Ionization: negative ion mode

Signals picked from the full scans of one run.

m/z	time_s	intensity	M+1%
158.894	476	4.2e1	-
143.902	476	2.3e1	-
563.110	478	3.9e1	-
562.118	480	2.8e1	-
246.940	480	2.0e1	-
589.072	481	1.9e1	-
164.896	483	3.9e1	-
562.107	484	3.8e1	-
475.112	485	2.9e1	-
591.075	485	2.1e1	-
519.112	487	2.4e1	-
146.900	489	4.4e1	-
116.929	493	7.9e1	-
161.894	494	4.1e1	-
100.933	495	1.8e1	-
270.870	500	2.1e1	-
143.899	501	2.4e1	-
190.891	506	2.2e1	-
140.900	507	2.1e1	-
161.896	509	4.2e1	-
156.896	510	4.7e1	-
651.139	512	4.1e1	-
158.894	517	3.3e1	-
143.902	521	2.2e1	-
605.147	522	1.9e1	-
651.147	523	2.9e1	-
649.153	523	2.8e1	-
161.895	525	3.8e1	-
144.897	529	3.1e1	-
159.895	532	5.4e1	-
100.933	533	2.1e1	-
162.894	536	8.2e1	-
148.903	540	2.1e1	-
530.089	544	6.6e1	-
144.900	545	2.7e1	-
530.097	547	3.3e1	-
142.900	548	1.9e1	-
293.178	551	5.1e1	-
143.899	556	2.2e1	-
140.899	558	1.9e1	-
